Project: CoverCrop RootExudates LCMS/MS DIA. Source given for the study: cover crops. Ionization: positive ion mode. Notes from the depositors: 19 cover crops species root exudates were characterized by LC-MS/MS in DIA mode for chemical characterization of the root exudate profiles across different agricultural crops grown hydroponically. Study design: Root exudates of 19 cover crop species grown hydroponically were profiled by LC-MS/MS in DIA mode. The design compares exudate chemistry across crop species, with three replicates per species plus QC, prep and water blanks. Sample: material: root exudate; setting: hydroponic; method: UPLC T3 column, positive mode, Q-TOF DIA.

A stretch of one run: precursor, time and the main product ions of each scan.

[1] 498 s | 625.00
|| mz || Height ||
|| 84.960 || 28 ||
|| 201.047 || 24 ||
|| 210.087 || 22 ||
|| 279.095 || 26 ||
|| 314.285 || 34 ||
|| 316.300 || 18 ||
|| 326.285 || 20 ||
|| 328.300 || 34 ||
|| 339.180 || 17 ||
|| 401.173 || 100 ||
|| 402.176 || 23 ||
|| 411.199 || 89 ||
|| 485.251 || 21 ||
|| 497.236 || 44 ||

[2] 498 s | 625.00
|| mz || Height ||
|| 84.960 || 24 ||
|| 201.047 || 23 ||
|| 210.087 || 23 ||
|| 233.117 || 16 ||
|| 279.094 || 24 ||
|| 314.284 || 26 ||
|| 316.300 || 17 ||
|| 326.285 || 21 ||
|| 328.300 || 27 ||
|| 401.173 || 43 ||
|| 411.199 || 100 ||
|| 412.203 || 18 ||
|| 485.251 || 24 ||
|| 497.236 || 48 ||

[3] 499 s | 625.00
|| mz || Height ||
|| 84.960 || 23 ||
|| 201.047 || 23 ||
|| 210.088 || 21 ||
|| 233.118 || 26 ||
|| 279.094 || 20 ||
|| 314.284 || 23 ||
|| 316.300 || 16 ||
|| 326.284 || 19 ||
|| 328.299 || 25 ||
|| 401.172 || 15 ||
|| 411.199 || 100 ||
|| 412.203 || 18 ||
|| 485.252 || 18 ||
|| 497.236 || 40 ||

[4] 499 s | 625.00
|| mz || Height ||
|| 84.960 || 25 ||
|| 201.047 || 26 ||
|| 210.086 || 20 ||
|| 233.118 || 56 ||
|| 265.107 || 13 ||
|| 279.093 || 28 ||
|| 314.284 || 28 ||
|| 316.300 || 18 ||
|| 326.285 || 21 ||
|| 328.300 || 29 ||
|| 411.199 || 100 ||
|| 412.202 || 18 ||
|| 485.252 || 16 ||
|| 497.236 || 46 ||

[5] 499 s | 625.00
|| mz || Height ||
|| 84.960 || 29 ||
|| 162.068 || 21 ||
|| 201.047 || 28 ||
|| 210.087 || 28 ||
|| 233.118 || 90 ||
|| 265.108 || 21 ||
|| 279.094 || 28 ||
|| 314.285 || 36 ||
|| 316.300 || 23 ||
|| 326.285 || 26 ||
|| 328.300 || 33 ||
|| 411.200 || 100 ||
|| 412.203 || 18 ||
|| 497.236 || 55 ||

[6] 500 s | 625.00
|| mz || Height ||
|| 84.960 || 25 ||
|| 162.068 || 24 ||
|| 173.097 || 21 ||
|| 201.047 || 27 ||
|| 207.066 || 20 ||
|| 210.087 || 24 ||
|| 233.118 || 100 ||
|| 279.094 || 27 ||
|| 314.285 || 34 ||
|| 316.300 || 25 ||
|| 326.285 || 23 ||
|| 328.300 || 30 ||
|| 411.199 || 71 ||
|| 497.237 || 51 ||

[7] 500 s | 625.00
|| mz || Height ||
|| 84.960 || 26 ||
|| 162.068 || 23 ||
|| 201.047 || 30 ||
|| 210.087 || 25 ||
|| 233.118 || 100 ||
|| 265.107 || 23 ||
|| 279.094 || 33 ||
|| 314.285 || 37 ||
|| 316.300 || 23 ||
|| 326.285 || 25 ||
|| 328.300 || 33 ||
|| 381.261 || 21 ||
|| 411.199 || 57 ||
|| 497.236 || 56 ||

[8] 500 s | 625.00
|| mz || Height ||
|| 84.960 || 34 ||
|| 201.047 || 33 ||
|| 207.066 || 23 ||
|| 210.087 || 28 ||
|| 233.118 || 100 ||
|| 265.108 || 34 ||
|| 279.094 || 36 ||
|| 314.284 || 41 ||
|| 316.300 || 32 ||
|| 326.285 || 34 ||
|| 328.300 || 38 ||
|| 381.261 || 24 ||
|| 411.200 || 51 ||
|| 497.236 || 67 ||

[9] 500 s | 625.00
|| mz || Height ||
|| 84.960 || 47 ||
|| 201.047 || 43 ||
|| 207.065 || 36 ||
|| 210.087 || 46 ||
|| 233.118 || 91 ||
|| 265.107 || 52 ||
|| 279.094 || 42 ||
|| 314.285 || 57 ||
|| 316.300 || 39 ||
|| 326.284 || 36 ||
|| 328.300 || 56 ||
|| 381.261 || 38 ||
|| 411.200 || 48 ||
|| 497.236 || 100 ||

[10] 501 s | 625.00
|| mz || Height ||
|| 84.960 || 35 ||
|| 201.047 || 38 ||
|| 207.066 || 28 ||
|| 210.087 || 48 ||
|| 233.118 || 41 ||
|| 265.108 || 50 ||
|| 279.094 || 41 ||
|| 314.285 || 46 ||
|| 316.301 || 27 ||
|| 326.285 || 33 ||
|| 328.300 || 39 ||
|| 411.200 || 33 ||
|| 497.236 || 100 ||
|| 617.331 || 27 ||

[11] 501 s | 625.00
|| mz || Height ||
|| 84.960 || 29 ||
|| 201.047 || 29 ||
|| 207.066 || 24 ||
|| 210.087 || 47 ||
|| 265.108 || 44 ||
|| 279.094 || 32 ||
|| 314.285 || 31 ||
|| 326.286 || 23 ||
|| 328.300 || 32 ||
|| 411.200 || 19 ||
|| 471.165 || 21 ||
|| 497.237 || 100 ||
|| 498.240 || 22 ||
|| 529.275 || 25 ||

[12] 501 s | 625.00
|| mz || Height ||
|| 84.960 || 24 ||
|| 201.047 || 24 ||
|| 210.086 || 47 ||
|| 228.233 || 23 ||
|| 265.108 || 39 ||
|| 279.093 || 26 ||
|| 314.285 || 28 ||
|| 326.284 || 20 ||
|| 328.300 || 27 ||
|| 411.200 || 18 ||
|| 471.164 || 19 ||
|| 497.236 || 100 ||
|| 498.240 || 24 ||
|| 529.278 || 36 ||
